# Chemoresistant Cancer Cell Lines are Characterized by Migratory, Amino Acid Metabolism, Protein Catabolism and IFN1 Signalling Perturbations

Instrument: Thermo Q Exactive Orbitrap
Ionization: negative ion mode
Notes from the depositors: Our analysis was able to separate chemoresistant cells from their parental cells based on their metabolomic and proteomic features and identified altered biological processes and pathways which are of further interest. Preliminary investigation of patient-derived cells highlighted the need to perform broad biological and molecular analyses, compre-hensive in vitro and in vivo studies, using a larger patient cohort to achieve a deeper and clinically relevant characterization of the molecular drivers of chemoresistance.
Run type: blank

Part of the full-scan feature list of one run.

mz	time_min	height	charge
157.0866	27.80	1.1e5	-
232.7635	27.81	7.0e5	-
230.7657	27.81	4.4e5	-
761.4795	27.81	2.5e5	1
212.7996	27.84	2.3e5	-
551.2694	27.84	1.6e5	-
214.7975	27.86	3.2e5	-
429.9187	27.86	1.3e5	-
316.7258	27.91	3.5e5	-
591.3422	27.91	1.7e5	-
206.0463	27.91	1.3e5	-
314.7282	27.92	9.3e5	-
310.7327	27.92	6.1e5	-
470.6312	27.92	5.0e5	-
563.5595	27.92	3.6e5	-
403.6603	27.92	3.4e5	-
401.6627	27.92	3.1e5	-
478.6231	27.92	2.7e5	-
479.6589	27.92	2.0e5	-
216.7949	27.92	2.0e5	-
405.6585	27.92	1.8e5	-
567.5564	27.92	1.5e5	-
399.6648	27.92	1.5e5	-
250.0361	27.94	1.8e5	-
239.1396	27.94	1.2e5	-
392.7241	27.97	4.1e5	-
289.7956	27.97	1.1e5	-
481.6573	27.98	2.1e5	-
176.9015	27.98	1.3e5	-
388.7279	28.00	3.9e5	-
561.5616	28.00	2.9e5	-
394.7224	28.00	1.5e5	-
476.6255	28.01	7.9e5	-
454.6637	28.01	1.1e5	-
202.8995	28.03	1.6e5	-
323.1031	28.04	1.6e5	-
205.8162	28.04	1.2e5	-
122.9673	28.04	1.1e5	-
389.6908	28.06	4.7e5	-
384.6995	28.06	2.8e5	-
203.8139	28.06	1.8e5	-
390.7256	28.07	5.5e5	-
363.7326	28.07	5.0e5	-
282.8318	28.07	1.4e5	-
369.7272	28.13	2.1e5	-
203.8025	28.15	1.2e5	-
205.8576	28.15	1.1e5	-
198.8294	28.16	1.1e5	-
190.0042	28.24	2.0e5	-
466.6237	28.24	1.2e5	-
367.7291	28.26	6.6e5	-
284.8297	28.26	1.3e5	-
262.8481	28.27	1.2e5	-
302.7956	28.29	1.4e5	-
98.9302	28.29	1.1e5	-
177.8580	28.30	1.3e5	-
187.8324	28.30	1.3e5	-
203.8080	28.30	1.1e5	-
304.7938	28.32	2.1e5	-
187.8943	28.32	2.1e5	-
305.7899	28.32	1.6e5	-
258.0513	28.32	1.3e5	-
174.9249	28.33	1.8e5	-
106.9498	28.33	1.4e5	-
139.9173	28.35	3.4e5	-
394.7225	28.35	1.2e5	-
323.1035	28.35	1.2e5	-
106.0408	28.36	2.5e5	-
93.0343	28.36	1.8e5	-
117.0190	28.36	1.2e5	-
397.2255	28.36	1.1e5	-
104.9516	28.38	2.5e5	-
245.9862	28.39	1.9e5	-
205.8057	28.39	1.4e5	-
353.1994	28.39	1.4e5	-
178.8578	28.39	1.2e5	-
195.8719	28.39	1.2e5	-
279.7998	28.41	1.7e5	-
185.8999	28.42	3.9e5	-
187.8985	28.42	3.2e5	-
205.7999	28.42	2.6e5	-
294.7301	28.42	2.0e5	-
280.7800	28.42	1.3e5	-
236.1050	28.42	1.2e5	-
107.9376	28.42	1.2e5	-
186.8579	28.44	1.3e5	-
185.8361	28.46	4.2e5	-
292.0104	28.46	2.0e5	-
390.6657	28.46	1.1e5	-
185.8452	28.50	3.2e5	-
185.8956	28.50	2.9e5	-
173.8693	28.50	1.3e5	-
233.1542	28.52	1.2e5	-
187.8940	28.53	2.7e5	-
192.0025	28.53	1.3e5	-
506.5628	28.55	1.9e5	-
465.6272	28.55	1.3e5	-
185.8813	28.56	5.1e5	-
175.8597	28.56	1.4e5	-
150.0015	28.58	1.8e5	-
186.8812	28.61	1.8e5	-
396.6581	28.61	1.4e5	-
191.8686	28.61	1.1e5	-
184.8839	28.62	1.8e5	-
335.7691	28.62	1.2e5	-
548.5008	28.64	1.1e5	-
278.7843	28.65	1.2e5	-
121.9306	28.67	6.7e5	-
168.8648	28.67	3.3e5	-
235.8582	28.67	1.1e5	-
185.9003	28.68	2.3e5	-
187.8986	28.68	2.1e5	-
177.8580	28.68	1.5e5	-
280.7802	28.68	1.2e5	-
185.8504	28.70	5.1e5	-
180.9176	28.70	2.3e5	-
98.0244	28.70	1.2e5	-
98.9390	28.70	1.1e5	-
542.5055	28.71	1.8e5	-
262.8481	28.71	1.8e5	-
137.0353	28.73	1.6e5	-
189.8369	28.73	1.6e5	-
269.2480	28.73	1.2e5	-
123.9287	28.74	4.0e5	-
187.8943	28.74	2.8e5	-
205.8646	28.74	2.0e5	-
213.1856	28.74	1.5e5	-
186.8715	28.76	8.7e5	-
97.9495	28.76	1.6e5	-
170.9965	28.78	1.8e5	-
388.7279	28.78	1.5e5	-
225.1720	28.78	1.5e5	-
329.2687	28.78	1.2e5	-
187.8836	28.79	5.4e5	-
187.8520	28.79	4.2e5	-
106.9498	28.79	1.2e5	-
96.9418	28.79	1.2e5	-
353.1998	28.79	1.2e5	-
451.8751	28.79	1.1e5	-
185.8395	28.81	5.2e5	-
187.8371	28.81	4.7e5	-
290.0125	28.81	4.0e5	-
205.7987	28.81	3.6e5	-
185.8903	28.81	3.4e5	-
203.8014	28.81	3.1e5	-
187.8888	28.81	3.0e5	-
544.5040	28.81	2.4e5	-
205.8581	28.81	2.3e5	-
96.9243	28.81	1.7e5	-
178.8722	28.81	1.2e5	-
260.7959	28.84	9.4e5	-
186.8814	28.84	1.8e5	-
299.7634	28.84	1.3e5	-
280.7805	28.84	1.1e5	-
402.6497	28.85	5.9e5	-
267.7983	28.85	3.6e5	-
337.7679	28.85	1.7e5	-
87.0086	28.85	1.1e5	-
510.5597	28.85	1.1e5	-
402.7035	28.87	1.4e5	-
95.9513	28.88	3.0e5	-
260.8497	28.88	1.7e5	-
336.7324	28.91	4.7e5	-
466.6234	28.91	1.3e5	-
228.8388	28.91	1.2e5	-
265.8002	28.93	2.9e5	-
550.5524	28.93	1.7e5	-
100.0402	28.93	1.3e5	-
106.9390	28.93	1.2e5	-
205.8055	28.94	2.5e5	-
225.1720	28.94	1.4e5	-
171.8712	28.96	4.1e5	-
213.8630	28.96	2.2e5	-
360.7115	28.96	1.2e5	-
188.8628	28.97	2.3e5	-
190.8678	28.97	2.2e5	-
262.7944	28.97	2.0e5	-
504.5650	28.97	1.4e5	-
209.8374	28.97	1.3e5	-
214.8591	28.99	4.5e5	-
204.8472	28.99	1.9e5	-
515.3336	28.99	1.6e5	-
213.1856	28.99	1.4e5	-
185.1052	28.99	1.1e5	-
188.8697	29.00	7.7e5	-
322.7180	29.00	2.9e5	-
269.7966	29.00	2.0e5	-
552.5527	29.00	1.8e5	-
554.5505	29.00	1.4e5	-
278.7841	29.00	1.3e5	-
185.8953	29.02	4.6e5	-
187.8939	29.02	3.8e5	-
205.8639	29.02	3.7e5	-
185.8357	29.02	3.5e5	-
185.8452	29.02	3.0e5	-
203.8656	29.02	2.9e5	-
205.7944	29.02	2.8e5	-
187.8330	29.02	2.7e5	-
203.7971	29.02	2.3e5	-
96.9459	29.02	1.3e5	-
185.8852	29.03	5.2e5	-
169.8731	29.05	4.3e5	-
404.6481	29.05	2.8e5	-
202.8503	29.05	1.6e5	-
453.3341	29.05	1.4e5	-
105.9304	29.05	1.1e5	-
400.6518	29.07	6.5e5	-
340.7286	29.07	5.5e5	-
320.7195	29.07	4.6e5	-
187.8429	29.07	2.4e5	-
233.8266	29.07	1.7e5	-
128.0350	29.07	1.5e5	-
285.7642	29.08	5.9e5	-
287.7620	29.08	3.7e5	-
508.5611	29.08	2.5e5	-
221.8522	29.08	1.4e5	-
177.8579	29.08	1.2e5	-
356.7307	29.08	1.2e5	-
301.7322	29.10	3.7e5	-
185.9012	29.10	2.2e5	-
187.9006	29.10	2.1e5	-
369.9441	29.10	2.1e5	-
335.7692	29.10	1.5e5	-
225.1489	29.10	1.5e5	-
390.6649	29.10	1.2e5	-
398.6540	29.11	3.4e5	-
212.7997	29.11	1.5e5	-
279.8342	29.11	1.4e5	-
205.8578	29.13	2.2e5	-
203.8596	29.13	1.9e5	-
342.7265	29.13	1.8e5	-
220.8563	29.13	1.4e5	-
319.7852	29.14	8.0e5	-
187.8383	29.14	3.0e5	-
185.8401	29.14	2.9e5	-
187.8889	29.14	2.7e5	-
205.7992	29.14	2.5e5	-
203.8022	29.14	2.0e5	-
546.5021	29.14	1.9e5	-
186.8579	29.14	1.6e5	-
88.0402	29.14	1.2e5	-
205.8479	29.16	4.1e5	-
203.8498	29.16	3.4e5	-
98.9372	29.16	1.6e5	-
200.1734	29.16	1.2e5	-
283.7662	29.19	3.6e5	-
184.8600	29.19	2.0e5	-
123.9062	29.19	1.4e5	-
338.7303	29.20	7.7e5	-
252.8147	29.20	3.6e5	-
205.8649	29.20	2.2e5	-
187.8946	29.20	2.0e5	-
202.8502	29.20	1.7e5	-
106.9390	29.20	1.3e5	-
215.8609	29.22	2.5e5	-
203.8082	29.22	1.8e5	-
170.8630	29.23	3.0e5	-
188.8288	29.23	1.2e5	-
225.1718	29.25	1.2e5	-
115.0761	29.26	1.2e5	-
139.8967	29.26	1.2e5	-
185.8504	29.28	4.5e5	-
329.2692	29.28	1.5e5	-
248.8190	29.29	6.3e5	-
294.7299	29.29	2.5e5	-
98.9666	29.29	1.5e5	-
467.6261	29.29	1.1e5	-
187.8799	29.31	4.4e5	-
372.6984	29.32	2.7e5	-
187.8889	29.32	2.6e5	-
296.7277	29.32	1.6e5	-
213.1855	29.32	1.3e5	-
315.7730	29.32	1.1e5	-
339.7489	29.34	2.5e5	-
279.8342	29.34	2.1e5	-
378.6924	29.34	2.1e5	-
198.8294	29.34	1.3e5	-
376.6946	29.35	4.3e5	-
176.0712	29.35	1.2e5	-
154.0870	29.37	1.6e5	-
269.8673	29.37	1.2e5	-
185.8948	29.38	2.5e5	-
203.8651	29.38	2.0e5	-
205.8635	29.38	2.0e5	-
187.8935	29.38	1.8e5	-
203.7979	29.40	2.5e5	-
105.9319	29.40	1.6e5	-
185.8368	29.41	3.4e5	-
150.9206	29.41	2.6e5	-
550.5528	29.41	1.8e5	-
302.7959	29.41	1.5e5	-
202.8503	29.41	1.3e5	-
388.6952	29.41	1.3e5	-
374.6966	29.43	4.6e5	-
107.9375	29.43	1.3e5	-
466.6240	29.45	1.7e5	-
280.7804	29.45	1.5e5	-
106.9390	29.45	1.3e5	-
104.9517	29.45	1.3e5	-
132.9291	29.45	1.1e5	-
101.0605	29.46	1.1e5	-
402.7034	29.48	1.7e5	-
228.8289	29.49	4.0e5	-
207.8497	29.49	1.7e5	-
205.8679	29.52	3.6e5	-
185.8453	29.52	3.2e5	-
203.8694	29.52	3.0e5	-
187.8976	29.52	2.8e5	-
203.8079	29.52	2.5e5	-
304.7939	29.52	1.9e5	-
278.7845	29.52	1.4e5	-
218.8279	29.52	1.3e5	-
176.0712	29.52	1.2e5	-
275.8378	29.54	7.8e5	-
250.8168	29.54	7.5e5	-
277.8361	29.54	6.7e5	-
468.6222	29.54	1.9e5	-
178.8578	29.54	1.6e5	-
152.9188	29.54	1.5e5	-
205.8160	29.55	4.1e5	-
185.8405	29.55	3.8e5	-
203.8184	29.55	3.6e5	-
205.8000	29.55	3.3e5	-
226.8402	29.55	3.2e5	-
203.8026	29.55	2.6e5	-
185.9005	29.55	2.5e5	-
478.6229	29.55	1.9e5	-
189.8368	29.55	1.4e5	-
194.8771	29.55	1.4e5	-
294.8272	29.55	1.3e5	-
171.1023	29.57	1.9e5	-
281.2483	29.57	1.5e5	-
546.5019	29.57	1.4e5	-
184.8839	29.57	1.1e5	-
305.7897	29.58	2.1e5	-
205.8479	29.60	4.4e5	-
228.8387	29.60	2.8e5	-
548.5549	29.60	1.1e5	-
187.8934	29.61	2.8e5	-
186.8649	29.61	2.3e5	-
186.8800	29.61	1.2e5	-
104.9517	29.63	1.3e5	-
184.8841	29.66	1.2e5	-
186.9053	29.67	8.6e5	-
207.8499	29.69	2.1e5	-
465.6273	29.69	2.0e5	-
200.1733	29.69	1.8e5	-
294.1789	29.69	1.5e5	-
479.6587	29.69	1.4e5	-
186.8579	29.69	1.4e5	-
185.8505	29.70	3.6e5	-
203.8140	29.72	3.8e5	-
187.8980	29.72	2.1e5	-
288.1564	29.72	1.4e5	-
123.9062	29.72	1.3e5	-
115.0761	29.74	1.4e5	-
221.8521	29.74	1.3e5	-
170.9965	29.74	1.3e5	-
544.5043	29.75	1.6e5	-
269.2478	29.75	1.6e5	-
463.6291	29.77	2.2e5	-
275.8035	29.78	2.6e5	-
176.0711	29.78	2.2e5	-
113.0242	29.78	1.3e5	-
323.7816	29.80	5.2e5	-
326.7681	29.80	2.3e5	-
185.8994	29.80	2.1e5	-
115.0397	29.80	1.8e5	-
114.9318	29.80	1.6e5	-
205.8681	29.81	2.8e5	-
279.7998	29.81	2.4e5	-
132.9291	29.81	1.4e5	-
105.9308	29.83	1.6e5	-
378.6925	29.83	1.4e5	-
257.2390	29.83	1.2e5	-
159.0294	29.83	1.1e5	-
262.8479	29.84	1.3e5	-
205.7993	29.86	2.8e5	-
371.9434	29.86	1.8e5	-
141.9150	29.86	1.5e5	-
146.0537	29.87	2.0e5	-
468.6218	29.87	1.6e5	-
552.5533	29.87	1.3e5	-
188.9035	29.89	3.9e5	-
205.8056	29.89	2.7e5	-
98.9300	29.89	1.7e5	-
187.8326	29.89	1.6e5	-
279.8342	29.89	1.6e5	-
467.6251	29.90	1.3e5	-
337.7513	29.92	1.4e5	-
284.8298	29.93	1.5e5	-
319.7690	29.93	1.2e5	-
294.1789	29.95	1.9e5	-
277.8017	29.96	3.4e5	-
292.8010	29.96	2.7e5	-
189.8367	29.96	1.8e5	-
506.5626	29.96	1.4e5	-
98.9666	29.96	1.2e5	-
203.8082	29.98	2.4e5	-
185.8455	29.98	2.3e5	-
